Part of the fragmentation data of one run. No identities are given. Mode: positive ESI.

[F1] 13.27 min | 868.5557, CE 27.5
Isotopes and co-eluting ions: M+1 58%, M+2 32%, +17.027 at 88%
(86.0968 26)
(88.9537 21)
(91.9494 19)
(146.9821 100)
(184.0740 42)
(227.1426 23)
(605.5526 35)
(627.5333 42)
(751.5286 31)

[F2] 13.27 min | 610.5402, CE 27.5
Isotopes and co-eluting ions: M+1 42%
(66.9928 1)
(91.9534 5)
(111.8409 1)
(218.2722 1)
(240.1009 1)
(277.7640 1)
(299.2604 2)
(533.0364 1)
(534.7300 1)
(610.5418 100)

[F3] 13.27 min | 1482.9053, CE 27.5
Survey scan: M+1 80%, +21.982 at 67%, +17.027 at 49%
(126.0550 32)
(144.0666 52)
(186.0776 76)
(204.0878 100)
(262.2545 74)
(334.8360 30)
(466.6701 29)

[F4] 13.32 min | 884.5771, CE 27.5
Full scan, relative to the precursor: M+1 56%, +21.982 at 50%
(91.9525 41)
(120.9667 20)
(222.0144 100)
(612.3804 11)
(625.9391 12)
(678.8613 10)
(735.2484 11)
(748.5502 10)
(816.3262 10)
(850.0346 13)

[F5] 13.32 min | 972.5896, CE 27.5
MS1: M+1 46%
(86.0965 36)
(91.9513 77)
(146.9823 81)
(616.3592 19)
(631.5615 24)
(653.5502 100)
(777.5317 28)
(836.6135 34)
(877.7665 23)
(902.5872 21)

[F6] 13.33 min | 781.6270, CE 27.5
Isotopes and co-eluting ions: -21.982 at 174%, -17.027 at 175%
(86.0968 9)
(91.9514 11)
(128.9289 4)
(146.9825 15)
(184.0740 100)
(185.0778 14)
(423.2985 4)
(576.5126 6)
(598.5509 13)
(781.6307 5)

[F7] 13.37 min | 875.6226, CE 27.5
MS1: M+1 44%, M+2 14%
(86.0966 23)
(91.9479 7)
(91.9540 12)
(146.9825 12)
(184.0742 12)
(416.1452 5)
(624.4738 6)
(624.5717 100)
(748.5648 52)
(807.6413 18)

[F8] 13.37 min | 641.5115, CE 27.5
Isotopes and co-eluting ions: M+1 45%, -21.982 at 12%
(57.0340 9)
(57.0704 27)
(71.0858 20)
(85.1014 22)
(91.9483 13)
(91.9542 15)
(223.8956 7)
(312.2880 8)
(471.2844 8)
(641.5125 100)

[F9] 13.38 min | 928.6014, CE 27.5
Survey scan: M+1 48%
(86.0967 27)
(91.9531 40)
(146.9823 48)
(297.9410 12)
(408.2348 12)
(621.9567 16)
(677.5496 100)
(746.1401 14)
(801.5350 30)
(860.6044 32)

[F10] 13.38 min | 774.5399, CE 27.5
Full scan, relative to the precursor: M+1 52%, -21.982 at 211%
(67.0956 3)
(86.0965 5)
(91.9535 8)
(167.9811 10)
(184.0737 100)
(185.0772 9)
(185.9899 6)
(186.0786 5)
(634.7023 4)
(774.5411 50)

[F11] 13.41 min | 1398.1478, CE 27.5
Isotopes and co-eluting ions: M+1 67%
(137.0534 12)
(146.9822 100)
(195.8600 12)
(276.1544 15)
(605.5518 30)
(627.5342 91)
(751.5247 50)
(810.5952 39)

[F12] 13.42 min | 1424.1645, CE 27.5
(146.9826 100)
(356.1121 22)
(586.1801 18)
(631.5688 26)
(653.5498 79)
(663.9774 19)
(777.5425 41)
(836.6125 33)
(1043.3298 21)
(1396.3269 21)

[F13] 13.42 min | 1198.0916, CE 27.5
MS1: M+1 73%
(609.5323 2)
(610.5417 100)
(611.5438 3)

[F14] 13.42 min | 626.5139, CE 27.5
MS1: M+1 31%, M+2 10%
(60.0447 29)
(65.0186 27)
(73.9614 24)
(91.9503 100)
(91.9555 30)
(100.9655 27)
(122.1177 29)
(262.2536 81)
(442.2081 29)
(608.5914 37)

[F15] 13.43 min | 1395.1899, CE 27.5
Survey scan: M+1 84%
(146.9815 17)
(317.7883 19)
(367.8544 18)
(624.5724 100)
(694.6019 20)
(748.5595 65)
(779.6864 22)
(954.1559 20)

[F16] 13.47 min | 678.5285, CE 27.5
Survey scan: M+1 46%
(78.9455 19)
(91.9503 100)
(117.1359 18)
(207.8691 21)
(385.2117 21)
(424.3662 25)
(537.1355 22)

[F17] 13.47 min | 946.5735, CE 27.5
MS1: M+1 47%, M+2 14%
(91.9510 33)
(146.9823 100)
(258.7125 24)
(350.7275 24)
(593.1890 24)
(611.4993 22)
(627.5279 37)
(629.9974 25)
(751.5259 38)
(810.6014 28)

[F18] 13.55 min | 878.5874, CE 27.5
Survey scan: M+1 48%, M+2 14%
(86.0968 44)
(91.9486 30)
(91.9549 23)
(146.9820 100)
(605.5497 24)
(627.5342 71)
(635.0861 9)
(751.5266 37)
(810.5894 27)
(864.3611 8)

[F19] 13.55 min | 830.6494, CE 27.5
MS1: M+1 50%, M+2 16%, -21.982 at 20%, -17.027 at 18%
(71.9888 1)
(83.8789 1)
(91.9536 3)
(108.8829 1)
(184.0750 3)
(318.6991 1)
(405.9961 1)
(650.5831 1)
(830.6512 100)

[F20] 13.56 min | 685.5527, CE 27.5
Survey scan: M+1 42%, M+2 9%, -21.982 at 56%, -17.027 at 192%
(91.9523 100)
(150.9794 30)
(547.2484 33)
(663.0045 33)

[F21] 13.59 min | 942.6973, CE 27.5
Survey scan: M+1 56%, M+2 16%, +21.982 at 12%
(91.9500 100)
(93.0706 57)
(145.9655 48)
(219.1766 47)
(246.7307 56)
(361.2740 66)
(364.2640 57)
(495.9948 52)
(572.3323 48)
(711.4504 47)

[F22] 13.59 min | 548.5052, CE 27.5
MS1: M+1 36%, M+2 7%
(91.9535 100)
(128.0365 52)
(197.0486 68)
(450.3117 61)
(456.8385 62)

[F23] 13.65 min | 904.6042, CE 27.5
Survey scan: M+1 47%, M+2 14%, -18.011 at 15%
(86.0967 38)
(91.9498 10)
(146.9822 100)
(180.9672 4)
(631.5689 22)
(653.5488 91)
(777.5417 38)
(836.6180 33)

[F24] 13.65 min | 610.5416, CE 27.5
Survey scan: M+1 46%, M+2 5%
(91.9469 18)
(91.9520 73)
(180.0867 17)
(203.0400 15)
(222.0110 15)
(264.2691 25)
(355.0737 18)
(525.5620 16)
(610.5449 100)

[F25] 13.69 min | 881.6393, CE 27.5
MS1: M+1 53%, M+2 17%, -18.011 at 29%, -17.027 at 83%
(74.9369 19)
(91.9469 34)
(91.9532 100)
(223.1062 25)
(246.1331 23)
(361.0951 27)
(449.5417 24)
(571.1703 25)
(571.8128 28)

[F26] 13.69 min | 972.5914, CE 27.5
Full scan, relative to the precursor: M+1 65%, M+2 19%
(80.8749 16)
(86.0967 37)
(91.9482 20)
(91.9542 30)
(146.9823 100)
(299.8385 13)
(631.5693 15)
(653.5469 81)
(777.5399 31)
(836.6129 38)

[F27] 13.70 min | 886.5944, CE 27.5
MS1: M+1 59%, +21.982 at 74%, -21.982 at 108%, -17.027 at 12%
(91.9475 17)
(91.9538 34)
(120.9669 25)
(124.0378 12)
(125.1100 10)
(202.1084 10)
(222.0144 100)
(372.2171 9)
(457.3836 11)
(673.6775 9)

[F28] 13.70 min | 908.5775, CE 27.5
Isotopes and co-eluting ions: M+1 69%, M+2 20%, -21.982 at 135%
(91.9518 66)
(155.9011 12)
(243.9968 32)
(324.1589 14)
(748.6144 14)
(908.5758 100)

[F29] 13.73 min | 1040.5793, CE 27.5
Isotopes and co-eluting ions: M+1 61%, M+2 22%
(91.9484 56)
(91.9544 45)
(146.9831 64)
(212.0603 25)
(380.0442 25)
(482.0118 24)
(512.5325 28)
(653.5511 100)
(777.5411 51)
(836.6118 84)

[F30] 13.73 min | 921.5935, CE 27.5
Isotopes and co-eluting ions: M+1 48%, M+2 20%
(86.0971 37)
(91.9537 89)
(146.9828 100)
(360.1122 42)
(577.3064 37)
(653.5491 69)
(670.6140 57)
(777.5345 42)
(794.6016 53)
(811.2127 34)

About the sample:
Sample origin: Mus musculus
Acquired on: Thermo Q Exactive Orbitrap
Medium: control diet
Material: blood plasma
Treatment: vehicle
Run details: sample source: Plasma
Project: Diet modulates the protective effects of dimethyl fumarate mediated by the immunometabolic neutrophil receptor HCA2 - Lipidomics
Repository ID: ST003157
